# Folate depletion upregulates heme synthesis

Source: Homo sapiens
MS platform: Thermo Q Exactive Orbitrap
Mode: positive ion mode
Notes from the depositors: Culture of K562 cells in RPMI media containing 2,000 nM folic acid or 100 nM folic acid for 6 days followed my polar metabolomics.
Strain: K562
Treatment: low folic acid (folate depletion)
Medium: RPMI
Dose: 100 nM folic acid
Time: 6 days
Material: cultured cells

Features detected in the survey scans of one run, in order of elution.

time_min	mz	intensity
6.58	212.056	4.1e5
6.58	252.071	4.0e5
6.58	260.076	3.9e5
6.58	119.082	3.9e5
6.58	154.014	3.8e5
6.58	359.060	3.7e5
6.58	197.056	3.6e5
6.58	408.054	3.6e5
6.58	305.098	3.5e5
6.58	178.071	3.5e5
6.58	302.087	3.4e5
6.58	404.119	3.4e5
6.58	288.071	3.2e5
6.58	182.045	3.2e5
6.58	255.061	3.2e5
6.58	292.066	3.1e5
6.58	402.140	3.1e5
6.58	248.113	3.1e5
6.58	327.082	3.0e5
6.58	309.108	2.9e5
6.58	128.034	2.8e5
6.58	266.114	2.7e5
6.58	328.066	2.7e5
6.58	270.061	2.6e5
6.58	404.083	2.6e5
6.58	111.008	2.6e5
6.58	266.087	2.6e5
6.58	303.119	2.5e5
6.58	153.018	2.2e5
6.58	315.119	2.2e5
6.58	283.093	2.2e5
6.58	160.061	2.2e5
6.58	411.125	2.1e5
6.58	235.093	2.1e5
6.58	337.077	2.1e5
6.58	304.066	2.0e5
6.58	300.071	2.0e5
6.58	319.113	1.9e5
6.58	174.040	1.9e5
6.58	223.071	1.9e5
6.58	318.082	1.8e5
6.58	240.050	1.8e5
6.58	298.113	1.8e5
6.58	261.072	1.8e5
6.58	291.119	1.7e5
6.58	408.114	1.5e5
6.58	347.108	1.4e5
6.58	198.076	1.4e5
6.58	390.103	1.2e5
6.58	152.034	1.1e5
6.61	190.108	1.2e6
6.61	258.061	8.5e5
6.61	220.082	8.1e5
6.61	394.098	7.3e5
6.61	244.093	6.9e5
6.61	290.087	5.8e5
6.61	232.108	5.1e5
6.61	358.077	5.0e5
6.61	273.072	4.7e5
6.61	276.071	4.1e5
6.61	329.067	3.9e5
6.61	387.103	3.8e5
6.61	317.049	3.7e5
6.61	354.103	3.4e5
6.61	315.082	3.3e5
6.61	246.061	3.2e5
6.61	339.103	3.1e5
6.61	359.109	3.0e5
6.61	274.055	2.9e5
6.61	125.035	2.9e5
6.61	265.093	2.8e5
6.61	298.055	2.6e5
6.61	342.082	2.5e5
6.61	364.087	2.2e5
6.61	285.072	2.2e5
6.61	221.113	2.2e5
6.61	316.066	2.2e5
6.61	424.109	2.1e5
6.61	355.075	2.1e5
6.61	377.072	2.0e5
6.61	320.098	1.8e5
6.61	360.093	1.6e5
6.61	156.066	1.6e5
6.61	416.081	1.6e5
6.61	280.103	1.4e5
6.61	313.066	1.4e5
6.61	166.071	1.3e5
6.61	287.124	1.2e5
6.61	280.044	1.1e5
6.65	357.045	1.6e6
6.65	184.108	9.0e5
6.65	402.103	7.8e5
6.65	171.029	7.7e5
6.65	143.034	7.3e5
6.65	299.087	6.4e5
6.65	193.022	5.0e5
6.65	373.088	4.7e5
6.65	134.081	4.2e5
6.65	462.088	4.0e5
6.65	476.104	3.4e5
6.65	434.093	3.4e5
6.65	475.120	3.0e5
6.65	139.003	3.0e5
6.65	311.051	3.0e5
6.65	462.125	2.9e5
6.65	362.072	2.6e5
6.65	401.119	2.5e5
6.65	180.030	2.5e5
6.65	137.071	2.5e5
6.65	345.045	2.2e5
6.65	166.098	2.2e5
6.65	229.025	2.2e5
6.65	247.129	2.2e5
6.65	255.050	2.1e5
6.65	312.070	2.1e5
6.65	259.056	2.1e5
6.65	187.024	1.9e5
6.65	194.045	1.9e5
6.65	762.592	1.8e5
6.65	313.103	1.6e5
6.65	275.074	1.6e5
6.65	88.076	1.5e5
6.65	220.045	1.5e5
6.65	304.103	1.5e5
6.69	356.061	1.0e6
6.69	225.040	8.4e5
6.69	417.067	7.4e5
6.69	379.027	6.9e5
6.69	206.066	3.4e5
6.69	439.049	3.0e5
6.69	202.035	2.7e5
6.69	399.054	2.3e5
6.69	226.032	2.3e5
6.69	420.114	1.8e5
6.69	252.035	1.7e5
6.69	184.073	1.6e5
6.69	136.003	1.3e5
6.69	275.051	1.2e5
6.69	208.061	1.2e5
6.72	158.045	1.2e6
6.72	230.066	1.1e6
6.72	289.103	7.4e5
6.72	233.003	7.3e5
6.72	378.043	6.4e5
6.72	338.051	5.4e5
6.72	311.086	4.4e5
6.72	261.090	3.3e5
6.72	261.145	3.2e5
6.72	308.061	3.2e5
6.72	317.098	2.7e5
6.72	282.082	2.6e5
6.72	147.077	2.3e5
6.72	240.142	2.1e5
6.72	267.098	2.0e5
6.72	172.116	1.7e5
6.72	231.995	1.5e5
6.72	276.035	1.5e5
6.72	322.077	1.4e5
6.72	141.018	1.3e5
6.72	291.118	1.2e5
6.72	242.077	1.2e5
6.72	266.064	1.1e5
6.76	198.124	1.0e6
6.76	227.064	6.7e5
6.76	204.087	6.0e5
6.76	287.087	5.2e5
6.76	287.038	3.2e5
6.76	254.064	3.1e5
6.76	366.043	2.9e5
6.76	334.077	2.9e5
6.76	154.134	2.4e5
6.76	203.139	2.1e5
6.76	242.030	2.0e5
6.76	261.121	1.8e5
6.76	410.093	1.6e5
6.76	388.086	1.5e5
6.76	252.108	1.3e5
6.76	782.569	1.3e5
6.79	205.082	1.4e6
6.79	191.103	8.6e5
6.79	184.024	7.4e5
6.79	281.063	3.1e5
6.79	307.093	2.4e5
6.79	284.075	2.2e5
6.79	102.128	2.0e5
6.79	126.055	2.0e5
6.79	367.075	1.9e5
6.79	224.017	1.8e5
6.79	225.051	1.4e5
6.83	208.024	4.1e5
6.83	314.031	3.9e5
6.83	196.061	3.2e5
6.83	223.083	1.8e5
6.83	172.044	1.7e5
6.83	250.140	1.6e5
6.87	202.119	8.9e5
6.87	311.037	8.7e5
6.87	143.045	8.1e5
6.87	199.083	7.2e5
6.87	345.093	6.8e5
6.87	214.071	6.5e5
6.87	111.019	5.1e5
6.87	146.045	4.4e5
6.87	247.042	4.1e5
6.87	130.086	2.7e5
6.87	131.045	2.1e5
6.87	408.114	2.0e5
6.87	272.124	1.7e5
6.87	190.035	1.4e5
6.87	423.104	1.2e5
6.87	330.005	1.1e5
6.90	271.045	9.8e5
6.90	232.082	7.4e5
6.90	307.114	5.5e5
6.90	306.082	5.0e5
6.90	187.108	4.1e5
6.90	218.066	3.2e5
6.90	392.119	2.4e5
6.90	239.019	2.1e5
6.90	216.098	2.0e5
6.90	257.029	1.9e5
6.90	161.092	1.6e5
6.90	331.114	1.5e5
6.90	218.103	1.5e5
6.90	362.109	1.4e5
6.90	302.135	1.4e5
6.90	230.027	1.3e5
6.90	121.040	1.1e5
6.90	176.038	1.0e5
6.94	228.098	9.7e5
6.94	446.130	5.6e5
6.94	125.035	5.6e5
6.94	194.049	4.5e5
6.94	399.145	4.2e5
6.94	86.097	4.1e5
6.94	186.051	4.1e5
6.94	249.108	2.8e5
6.94	190.082	2.4e5
6.94	251.066	2.2e5
6.94	283.091	2.1e5
6.94	276.119	2.0e5
6.94	118.082	1.8e5
6.94	186.076	1.6e5
6.94	260.124	1.5e5
6.94	228.232	1.4e5
6.94	224.056	1.3e5
6.94	180.087	1.3e5
6.94	198.088	1.3e5
6.94	322.161	1.3e5
6.94	234.185	1.2e5
6.94	273.108	1.2e5
6.94	140.034	1.1e5
6.94	89.107	1.1e5
6.94	274.067	1.1e5
6.97	290.135	1.4e6
6.97	144.066	1.3e6
6.97	77.091	9.3e5
6.97	231.145	7.4e5
6.97	211.012	2.9e5
6.97	90.091	2.5e5
6.97	356.218	2.2e5
6.97	367.086	2.0e5
6.97	436.110	1.7e5
6.97	132.066	1.6e5
6.97	163.133	1.2e5
6.97	404.119	1.1e5
6.97	128.082	1.1e5
6.97	501.136	1.1e5
6.97	331.077	1.1e5
7.01	384.056	1.4e6
7.01	118.050	1.1e6
7.01	136.061	9.3e5
7.01	218.114	5.5e5
7.01	272.088	4.6e5
7.01	315.130	2.9e5
7.01	406.038	2.3e5
7.01	215.086	1.7e5
7.01	359.061	1.6e5
7.01	221.056	1.6e5
7.01	214.180	1.4e5
7.01	429.114	1.3e5
7.01	155.107	1.3e5
7.05	134.061	4.5e5
7.05	175.072	3.0e5
7.05	240.034	1.8e5
7.05	214.035	1.3e5
7.05	437.104	1.1e5
7.08	187.072	7.2e5
7.08	217.118	2.8e5
7.08	142.098	2.3e5
7.08	339.264	2.3e5
7.08	100.039	1.6e5
7.08	373.086	1.6e5
7.08	124.039	1.4e5
7.08	150.076	1.3e5
7.08	172.072	1.2e5
7.12	217.082	1.6e6
7.12	186.040	1.4e6
7.12	200.056	1.0e6
7.12	168.029	3.5e5
7.12	161.056	2.8e5
7.12	122.024	2.3e5
7.12	152.082	1.3e5
7.12	119.086	1.3e5
7.12	209.056	1.1e5
7.12	216.087	1.1e5
7.16	162.040	3.9e5
7.16	228.087	1.0e5
7.19	184.061	1.2e6
7.19	277.103	9.4e5
7.19	288.119	6.6e5
7.19	174.076	3.0e5
7.19	99.019	2.4e5
7.19	82.014	2.1e5
7.19	310.176	2.0e5
7.19	320.145	1.5e5
7.19	188.092	1.3e5
7.19	322.077	1.1e5
7.19	154.134	1.0e5
7.23	292.114	1.3e6
7.23	116.036	5.8e5
7.23	299.087	5.8e5
7.23	786.165	4.5e5
7.23	194.103	4.0e5
7.23	177.025	2.5e5
7.23	146.028	1.5e5
7.23	126.067	1.1e5
7.23	181.061	1.0e5
7.26	117.068	1.6e6
7.26	170.093	6.8e5
7.26	215.103	4.0e5
7.26	250.051	3.6e5
7.26	368.167	3.5e5
7.26	180.066	3.3e5
7.26	354.202	2.4e5
7.26	158.154	2.4e5
7.26	231.134	2.4e5
7.26	257.149	2.3e5
7.26	187.127	2.3e5
7.26	157.097	2.2e5
7.26	220.093	2.1e5
7.26	97.991	1.9e5
7.26	778.516	1.9e5
7.26	203.223	1.6e5
7.26	139.123	1.5e5
7.26	251.047	1.1e5
7.26	439.101	1.1e5
7.30	116.076	1.1e6
7.30	116.038	7.8e5
7.30	138.053	7.5e5
7.30	75.076	4.6e5
7.30	160.035	4.2e5
7.30	121.081	3.1e5
7.30	239.064	2.4e5
7.30	366.096	2.1e5
7.30	365.083	1.7e5
7.30	170.056	1.6e5
7.30	112.112	1.6e5
7.30	179.107	1.4e5
7.30	433.332	1.4e5
7.30	154.027	1.3e5
7.30	420.332	1.3e5
7.30	253.082	1.1e5
7.34	134.081	1.1e6
7.34	129.139	6.6e5
7.34	285.049	3.8e5
7.34	116.085	3.0e5
7.34	215.223	2.9e5
7.34	242.150	1.7e5
7.34	178.071	1.1e5
7.37	113.035	1.5e6
7.37	152.048	1.0e6
7.37	95.024	7.9e5
7.37	327.159	3.3e5
7.37	117.077	2.9e5
7.37	116.080	2.7e5
7.37	158.093	2.1e5
7.37	203.184	1.9e5
7.37	303.082	1.4e5
7.37	344.109	1.3e5
7.37	315.082	1.2e5
7.37	409.270	1.2e5
7.37	342.103	1.1e5
7.41	169.061	5.1e5
7.41	150.998	4.3e5
7.41	202.082	3.2e5
7.41	189.124	1.3e5
7.41	228.098	1.3e5
7.41	422.159	1.0e5
7.44	235.039	5.1e5
7.44	203.067	4.1e5
7.44	232.082	3.9e5
7.44	237.196	2.3e5
7.44	221.113	1.4e5
7.44	268.045	1.3e5
7.44	188.092	1.2e5
7.44	279.159	1.2e5
7.44	878.151	1.1e5
7.44	392.119	1.1e5
7.44	732.554	1.0e5
